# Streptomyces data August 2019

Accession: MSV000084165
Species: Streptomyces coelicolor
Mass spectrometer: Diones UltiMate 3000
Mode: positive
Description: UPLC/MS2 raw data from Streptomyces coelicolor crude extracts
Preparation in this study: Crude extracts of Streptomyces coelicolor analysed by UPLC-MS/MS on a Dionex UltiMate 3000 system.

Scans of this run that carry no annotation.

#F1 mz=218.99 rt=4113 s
172.952/999, 190.963/697, 154.942/171, 213.979/52, 95.050/41

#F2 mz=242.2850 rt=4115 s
242.284/999, 57.071/462, 71.087/383, 85.102/201, 166.191/39

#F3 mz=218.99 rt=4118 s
172.952/999, 190.963/584, 154.943/216

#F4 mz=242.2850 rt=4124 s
242.284/999, 57.071/554, 71.086/406, 85.102/350, 131.974/60

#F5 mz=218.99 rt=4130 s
172.952/999, 190.963/640, 154.942/195, 136.930/43

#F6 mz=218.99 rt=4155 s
172.953/999, 190.963/716, 154.942/247, 136.932/54

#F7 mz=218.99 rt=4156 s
172.952/999, 190.963/609, 154.943/197

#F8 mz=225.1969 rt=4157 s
225.196/999, 100.113/307, 57.071/134, 137.971/93, 71.086/85

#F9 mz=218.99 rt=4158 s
172.952/999, 190.963/710, 154.942/259

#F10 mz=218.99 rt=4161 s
172.952/999, 190.963/493, 154.942/202, 213.979/45

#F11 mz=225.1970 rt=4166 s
225.196/999, 100.113/298, 71.087/139, 57.071/98, 160.987/93, 114.071/82, 101.950/81, 137.972/79

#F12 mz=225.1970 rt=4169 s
225.196/999, 100.113/300, 57.071/296, 137.971/123, 119.961/118, 178.998/92, 160.987/86

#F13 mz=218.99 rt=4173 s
172.953/999, 190.963/718, 154.942/260, 141.002/47

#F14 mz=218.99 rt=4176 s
172.952/999, 190.963/669, 154.941/310, 136.932/69, 213.978/61, 202.078/51, 184.231/45, 207.876/44, 139.860/43, 202.057/41

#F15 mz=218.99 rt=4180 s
172.952/999, 190.963/625, 154.942/192

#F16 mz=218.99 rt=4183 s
172.952/999, 190.963/638, 154.942/236

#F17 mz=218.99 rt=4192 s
172.952/999, 190.963/561, 154.942/220

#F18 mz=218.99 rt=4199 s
172.952/999, 190.963/669, 154.942/232

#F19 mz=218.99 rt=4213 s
172.952/999, 190.963/653, 154.942/197, 141.002/50, 148.880/47

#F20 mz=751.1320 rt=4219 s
121.029/999, 689.123/409, 733.112/155, 597.065/113, 321.039/104, 645.143/91, 619.126/90, 671.125/85, 333.381/83, 192.915/79, 663.240/78, 304.796/77, 649.051/77, 359.893/73, 195.153/70, 388.451/68

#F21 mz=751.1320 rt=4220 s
121.029/999, 689.126/214, 733.119/124, 645.142/90, 525.086/78, 286.211/63, 311.078/62, 199.767/61, 75.043/47

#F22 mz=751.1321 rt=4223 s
121.029/999, 689.122/253, 645.125/103, 733.124/99, 383.012/60, 569.076/60, 642.562/52, 174.107/44, 183.000/43, 65.065/42, 54.914/41, 93.975/40

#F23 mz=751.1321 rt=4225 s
121.029/999, 689.122/239, 733.111/238, 645.138/144, 629.107/124, 569.075/99, 673.101/85, 325.221/79, 137.843/69, 448.302/63, 375.284/62

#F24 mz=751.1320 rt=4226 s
121.029/999, 733.119/115, 689.129/112, 90.013/71, 709.365/69, 569.066/67, 599.100/66, 673.085/64, 453.149/62

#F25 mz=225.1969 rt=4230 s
225.196/999, 100.113/291, 71.086/101, 137.971/98, 57.071/96, 160.987/91, 101.951/75, 178.998/73

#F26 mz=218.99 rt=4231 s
172.953/999, 190.963/519, 154.942/174

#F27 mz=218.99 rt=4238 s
172.952/999, 190.963/469, 154.942/180, 141.001/48

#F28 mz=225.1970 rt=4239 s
225.196/999, 100.113/247, 57.071/223, 71.086/74, 119.961/54

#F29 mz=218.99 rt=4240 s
172.952/999, 190.963/659, 154.942/222, 213.978/52, 86.878/46

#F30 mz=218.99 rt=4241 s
172.952/999, 190.963/631, 154.942/178

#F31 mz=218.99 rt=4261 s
172.952/999, 190.963/551, 154.942/188

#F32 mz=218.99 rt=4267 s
172.953/999, 190.963/535, 154.942/241, 114.128/42, 148.161/41

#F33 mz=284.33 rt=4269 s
284.331/999, 57.071/129, 85.102/110, 71.087/93, 172.215/61, 115.119/58, 50.996/50

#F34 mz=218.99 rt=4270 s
172.952/999, 190.963/596, 154.942/208, 86.030/45, 141.001/43, 195.967/42

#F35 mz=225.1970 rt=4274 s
225.197/999, 100.113/165, 57.071/126, 101.950/105, 71.086/101, 178.997/98, 159.883/81, 161.108/75, 85.102/70, 74.057/67, 115.030/67, 80.081/61, 89.025/60

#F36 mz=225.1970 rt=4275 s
225.196/999, 100.113/337, 57.071/110, 160.988/81, 61.925/54

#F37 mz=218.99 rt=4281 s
172.953/999, 190.963/647, 154.942/184, 141.000/52

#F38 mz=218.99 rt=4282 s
172.952/999, 190.963/642, 154.942/205, 136.930/49, 95.050/47, 211.814/42

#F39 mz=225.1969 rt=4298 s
225.196/999, 100.113/126, 57.071/126, 85.102/106, 160.987/103, 71.086/97, 137.972/95, 68.984/70

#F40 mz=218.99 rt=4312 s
172.953/999, 190.963/506, 154.942/245

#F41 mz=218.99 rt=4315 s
172.953/999, 190.963/590, 154.942/166, 136.931/54, 195.970/41

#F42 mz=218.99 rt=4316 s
172.953/999, 190.963/643, 154.942/185, 163.091/49, 177.926/46, 136.126/46, 94.912/45, 141.000/44, 86.903/42

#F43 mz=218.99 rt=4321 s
172.953/999, 190.963/667, 154.942/257, 195.969/51

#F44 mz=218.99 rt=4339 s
172.952/999, 190.963/594, 154.942/178, 208.260/41

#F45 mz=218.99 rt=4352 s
172.953/999, 190.963/522, 154.942/215, 63.084/43, 73.980/41

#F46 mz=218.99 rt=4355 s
172.952/999, 190.963/688, 154.942/234, 67.005/56, 95.050/51, 73.970/46

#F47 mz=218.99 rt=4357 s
172.952/999, 190.963/560, 154.942/247, 195.969/77, 141.001/41

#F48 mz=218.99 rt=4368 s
172.952/999, 190.963/485, 154.942/219, 191.069/42, 124.916/40, 190.906/40

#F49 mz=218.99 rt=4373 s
172.953/999, 190.963/749, 154.942/273, 195.969/68, 215.155/50, 123.106/49

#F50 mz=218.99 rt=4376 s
172.953/999, 190.963/699, 154.942/186, 87.079/52, 97.988/49, 84.032/47

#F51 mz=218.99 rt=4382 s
172.952/999, 190.963/620, 154.942/167, 82.040/52, 109.039/44, 124.147/44
